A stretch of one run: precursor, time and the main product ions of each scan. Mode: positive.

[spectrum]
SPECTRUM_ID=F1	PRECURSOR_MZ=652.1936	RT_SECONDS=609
ProductMz;Abundance
157.1223;5
158.9693;7
244.1709;6
389.2537;6
409.2673;7
410.7599;5
439.2765;7
467.3177;11
467.8109;9
468.8113;6
496.3327;6
497.3313;5
518.3470;6
526.3427;7
547.3659;7
554.3843;6
554.8781;6
583.3970;6
584.3895;6
612.9124;6
613.4254;7
652.1939;100

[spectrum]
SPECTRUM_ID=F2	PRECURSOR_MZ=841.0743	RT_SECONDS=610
ProductMz;Abundance
87.0491;100
99.0851;26
115.0804;26
117.0959;34
145.0930;14
157.1284;30
175.1378;68
200.1286;26
203.1298;19
215.1493;15
233.1821;24
399.2303;14
438.2987;17
554.3725;15
562.3648;14
621.4275;25
670.4587;14
783.5410;58
783.8768;55
784.2103;62
784.5529;27
795.5458;16

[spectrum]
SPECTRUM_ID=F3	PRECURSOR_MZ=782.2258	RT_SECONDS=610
ProductMz;Abundance
99.0859;39
117.0964;83
157.1270;44
175.1379;56
186.1281;46
233.1797;42
380.2512;40
389.2517;50
409.2703;55
438.2917;83
447.2964;66
467.3125;100
496.3341;65
496.8351;37
505.3365;54
525.3540;65
525.8575;45
554.3759;39
563.3785;63
621.4214;61
679.4625;52
737.5040;69

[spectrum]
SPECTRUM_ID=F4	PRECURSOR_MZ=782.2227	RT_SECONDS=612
ProductMz;Abundance
87.0502;43
99.0858;48
117.0965;82
157.1263;46
175.1373;80
186.1302;48
233.1782;62
389.2532;64
409.2674;58
438.2914;77
447.2957;95
467.3138;100
496.3313;86
496.8359;52
505.3363;62
525.3523;70
554.3757;51
563.3784;71
583.3954;51
621.4201;70
679.4573;71
737.5029;74

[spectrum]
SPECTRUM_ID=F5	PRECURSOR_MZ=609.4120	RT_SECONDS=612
ProductMz;Abundance
87.0511;13
117.0948;8
216.9253;6
609.4161;100

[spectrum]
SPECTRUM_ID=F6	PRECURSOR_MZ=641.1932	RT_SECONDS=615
ProductMz;Abundance
87.0492;13
108.0928;8
117.0938;9
313.2054;8
322.8655;7
409.2735;12
438.2882;13
438.7896;11
446.2895;9
447.2948;18
460.3049;9
460.8118;11
467.3081;9
495.3249;8
496.3312;20
525.3565;10
525.8583;8
554.3729;9
554.8796;8
576.3868;8
620.4083;12
641.1855;100

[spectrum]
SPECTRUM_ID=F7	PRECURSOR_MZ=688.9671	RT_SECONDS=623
ProductMz;Abundance
81.0377;9
87.0507;10
99.0862;12
115.0814;9
175.1382;18
226.9559;12
233.1777;10
380.2510;15
389.2522;14
409.2674;14
424.2688;13
431.2850;12
438.2922;11
460.2971;10
467.3089;20
483.3085;13
496.3345;13
525.3523;15
563.3788;13
576.3850;9
686.4553;12
688.9687;100

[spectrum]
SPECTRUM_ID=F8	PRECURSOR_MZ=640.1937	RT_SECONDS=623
ProductMz;Abundance
87.0490;100
158.9661;43
226.9526;48
380.2477;41
424.2709;41
429.2833;54
447.3020;41
460.8015;47
467.8185;44
496.8262;46
518.3551;40
525.8552;45
533.3372;76
591.3912;46
603.4109;44
637.1919;39
637.4419;42
637.6905;47
637.9280;46

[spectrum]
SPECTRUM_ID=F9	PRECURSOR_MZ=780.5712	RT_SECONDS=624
ProductMz;Abundance
117.0965;86
175.1377;71
186.1306;64
313.2029;46
380.2484;54
389.2533;70
409.2694;76
438.2903;100
447.2937;64
467.3115;86
467.8116;45
496.3321;94
496.8329;53
505.3343;54
525.3552;77
554.3744;63
563.3784;58
583.3978;56
612.4138;49
621.4219;53
679.4583;70
737.5001;71

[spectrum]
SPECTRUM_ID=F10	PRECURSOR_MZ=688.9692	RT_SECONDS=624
ProductMz;Abundance
99.0851;11
117.0958;11
133.0915;10
157.1271;11
175.1386;11
226.9556;11
371.2414;11
409.2686;11
424.2621;10
447.2911;11
454.7847;9
454.9731;10
460.3039;11
467.3065;12
496.3318;10
496.8405;10
497.3235;14
512.3324;10
540.3580;12
554.3774;15
621.4165;12
688.9684;100

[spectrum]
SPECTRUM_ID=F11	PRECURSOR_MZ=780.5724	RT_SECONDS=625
ProductMz;Abundance
117.0961;44
175.1363;53
233.1776;47
380.2483;51
389.2525;40
409.2704;87
409.7726;35
438.2909;100
438.7919;44
447.2950;85
467.3120;75
467.8138;53
496.3315;75
496.8335;36
505.3397;55
525.3514;78
525.8530;39
554.3757;53
563.3804;36
621.4213;49
679.4595;52
737.4979;67

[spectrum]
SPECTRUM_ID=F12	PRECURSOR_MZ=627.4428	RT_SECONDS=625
ProductMz;Abundance
90.9824;47
115.0808;29
117.0960;80
158.9685;53
175.1364;43
216.9293;40
218.9220;32
226.9561;100
233.1786;21
331.2070;21
371.2384;23
380.2455;29
409.2747;30
422.8279;21
447.2980;21
482.3147;26
489.3223;22
525.3453;27
540.3596;23
563.3784;24
625.4095;25

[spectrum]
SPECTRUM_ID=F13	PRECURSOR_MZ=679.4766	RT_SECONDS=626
ProductMz;Abundance
175.1377;7
342.2269;5
380.2480;10
409.2675;9
438.2930;7
438.7902;5
447.2948;6
467.3138;12
490.3070;5
496.3316;12
505.3386;6
525.3558;9
525.8568;5
554.3737;10
583.3925;11
621.4258;8
641.4343;7
677.4141;39
677.4581;64
677.7061;86
677.8022;6
677.9611;100

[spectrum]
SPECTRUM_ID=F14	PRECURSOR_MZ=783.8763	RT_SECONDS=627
ProductMz;Abundance
117.0955;11
175.1368;9
186.1286;8
380.2512;7
389.2529;10
409.2683;14
438.2902;17
438.7913;8
447.2948;9
467.3092;14
467.8144;7
496.3320;20
496.8347;9
505.3379;9
525.3513;17
525.8550;8
554.3711;11
583.3923;7
621.4190;8
679.4654;9
737.5009;13
783.8745;100

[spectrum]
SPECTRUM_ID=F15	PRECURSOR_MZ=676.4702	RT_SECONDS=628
ProductMz;Abundance
117.0961;100
175.1403;71
351.2281;62
371.2466;52
380.2493;55
389.2524;57
409.2698;85
431.2865;43
438.2870;76
438.7909;41
447.2928;49
467.8189;50
525.3487;63
525.8567;52
547.3596;44
554.3747;61
555.3704;49
577.3831;42
583.3948;53
583.8961;50
612.4156;54
612.9253;43

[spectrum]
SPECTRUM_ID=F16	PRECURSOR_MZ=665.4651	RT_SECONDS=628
ProductMz;Abundance
87.0496;28
117.0961;45
133.0893;33
158.9694;46
175.1377;25
226.9569;100
313.1975;23
409.2666;40
467.3109;28
496.3291;33
497.3217;23
505.3386;32
525.3519;42
539.8599;22
547.3607;28
583.3984;22
584.3865;44
662.4495;51
662.7003;60
662.9476;64
663.2045;77
663.4543;59

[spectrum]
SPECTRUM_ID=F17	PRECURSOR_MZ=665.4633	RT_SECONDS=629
ProductMz;Abundance
87.0490;40
90.9823;46
117.0964;37
157.1275;30
158.9712;45
175.1377;69
226.9571;65
380.2439;34
438.7926;34
453.2982;31
496.3282;80
505.3437;32
547.3602;31
554.8757;38
563.3792;49
662.4557;66
662.7042;77
662.9509;84
663.2010;98
663.4471;100
663.6890;36
663.9533;40

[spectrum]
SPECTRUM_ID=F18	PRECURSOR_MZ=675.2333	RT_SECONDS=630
ProductMz;Abundance
87.0497;77
117.0964;90
175.1375;97
186.1326;52
371.2427;57
409.2730;80
432.2722;54
438.2953;69
447.2960;100
467.3165;84
496.3359;79
496.8375;49
497.3292;52
505.3419;93
525.3598;57
548.3671;51
554.3754;56
583.3947;63
584.3904;47
612.4117;62
621.4246;55
641.4362;71

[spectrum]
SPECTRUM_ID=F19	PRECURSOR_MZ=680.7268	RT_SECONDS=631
ProductMz;Abundance
117.0969;7
175.1374;7
186.1280;5
438.2917;7
467.3079;6
496.3348;12
505.3405;5
525.3557;8
554.3708;6
554.8768;6
563.3806;6
583.3920;9
612.4188;10
641.4402;5
677.4604;72
677.7101;100
677.8000;11
677.9642;91
678.2135;52
678.4260;16
678.4604;20
680.7257;29

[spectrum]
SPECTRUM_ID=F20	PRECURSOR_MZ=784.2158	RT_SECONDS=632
ProductMz;Abundance
117.0965;11
175.1383;10
380.2484;10
389.2553;9
409.2715;17
409.7765;10
438.2940;24
438.7961;9
447.2968;14
467.3138;19
467.8128;12
496.3354;19
496.8383;9
505.3367;11
525.3580;15
525.8586;10
554.3751;11
563.3799;10
621.4170;9
679.4624;13
737.5070;12
784.2131;100

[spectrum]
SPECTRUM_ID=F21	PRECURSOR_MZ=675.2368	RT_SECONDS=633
ProductMz;Abundance
87.0503;80
115.0843;46
380.2524;56
389.2544;58
403.2497;56
409.2666;54
409.7742;70
438.2944;73
447.2970;51
460.2978;45
467.3143;84
467.8182;64
496.3308;97
496.8362;60
518.3527;58
519.3481;47
525.3558;100
548.8597;48
554.3789;65
563.3853;50
577.3776;50
621.4246;67

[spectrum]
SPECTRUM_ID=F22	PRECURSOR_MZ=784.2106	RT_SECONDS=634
ProductMz;Abundance
117.0965;10
175.1378;12
186.1281;9
380.2502;16
389.2542;9
409.2687;16
438.2921;17
438.7947;10
447.2933;11
467.3107;20
467.8107;10
496.3310;23
496.8346;10
505.3352;9
525.3532;13
525.8604;9
554.3715;13
563.3789;11
583.3973;9
621.4203;12
737.5036;13
784.2127;100

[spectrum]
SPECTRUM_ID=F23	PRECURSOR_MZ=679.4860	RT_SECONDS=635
ProductMz;Abundance
117.0959;5
409.2679;13
438.2884;9
438.7920;5
467.3147;7
467.8205;5
490.3140;6
496.3310;8
496.8342;7
525.3491;8
525.8599;5
554.3707;8
554.8823;7
612.4168;5
666.7013;5
666.9605;6
675.9598;5
676.4567;5
677.4116;34
677.4608;70
677.7112;100
677.9591;58

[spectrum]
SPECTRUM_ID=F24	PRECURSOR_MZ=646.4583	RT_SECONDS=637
ProductMz;Abundance
117.0962;87
157.1293;24
175.1368;64
186.1305;33
197.1169;23
216.9263;39
226.9538;58
233.1754;27
342.2230;32
371.2418;53
389.2628;29
415.9466;33
438.2937;30
447.2898;35
467.3197;23
496.3237;35
554.3754;44
563.3939;30
583.3917;37
644.4376;88
644.6885;100
644.9335;62

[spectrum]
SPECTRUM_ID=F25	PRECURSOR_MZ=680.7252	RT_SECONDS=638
ProductMz;Abundance
117.0959;9
380.2473;9
409.2733;13
438.2910;10
467.3147;11
467.8125;8
505.3342;7
525.3546;7
554.8692;10
583.3930;7
612.9163;7
666.4583;7
670.4628;6
677.4543;68
677.7113;100
677.7760;8
677.9609;89
678.2095;50
678.4587;40
678.7161;12
678.9744;7
680.7205;53

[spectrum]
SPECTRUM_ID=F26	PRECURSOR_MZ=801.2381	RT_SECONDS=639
ProductMz;Abundance
87.0505;56
117.0959;79
157.1281;51
175.1369;58
186.1283;60
233.1783;71
389.2564;73
409.2719;90
438.2894;55
438.7930;63
447.2952;80
467.3148;77
496.3310;100
496.8376;61
505.3335;64
525.3553;82
525.8573;54
621.4219;64
679.4618;50
737.5061;96
795.5457;71
798.5518;60

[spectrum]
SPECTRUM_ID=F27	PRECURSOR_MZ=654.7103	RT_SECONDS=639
ProductMz;Abundance
115.0829;19
175.1371;16
216.9255;23
218.9269;19
226.9539;39
233.1825;20
389.2453;16
467.3087;20
475.3058;16
489.3308;14
496.3292;19
521.3513;14
533.3560;15
533.8619;15
554.3820;22
621.4142;18
651.4410;51
651.6970;89
651.9471;100
652.1993;60
652.4449;39
652.7012;23

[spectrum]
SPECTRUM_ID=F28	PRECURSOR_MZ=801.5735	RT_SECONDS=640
ProductMz;Abundance
87.0497;46
117.0960;93
157.1246;51
175.1384;80
186.1286;98
380.2493;45
389.2542;45
409.2686;100
438.2861;57
438.7953;52
447.2954;61
467.3124;98
467.8131;45
496.3306;90
505.3353;64
525.3578;75
554.3757;79
621.4196;51
679.4586;56
737.5020;92
783.8880;64
795.5444;71

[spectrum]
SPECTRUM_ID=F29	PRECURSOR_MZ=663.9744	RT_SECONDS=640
ProductMz;Abundance
87.0483;34
117.0970;37
158.9667;40
175.1345;47
226.9548;100
233.1788;34
380.2494;46
389.2501;42
391.2340;46
402.2587;39
409.2735;38
438.2906;63
447.2926;45
468.3075;40
475.3071;39
489.3226;42
496.3373;35
525.3458;35
554.8793;37
555.3852;34
583.4039;40
662.4556;63

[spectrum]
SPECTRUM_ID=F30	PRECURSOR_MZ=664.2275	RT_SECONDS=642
ProductMz;Abundance
87.0506;66
117.0968;58
158.9682;54
175.1392;44
226.9562;100
313.2010;56
352.2239;45
409.2729;55
409.7682;44
410.2634;56
447.2939;45
467.3102;65
496.3293;68
505.3368;69
518.3487;72
525.3503;46
554.3757;69
555.3735;46
583.3935;46
605.9061;42
662.4527;52
662.7017;73

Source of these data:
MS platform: impact
Run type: blank
Method: LC-MS C18 positive ESI, maXis Impact
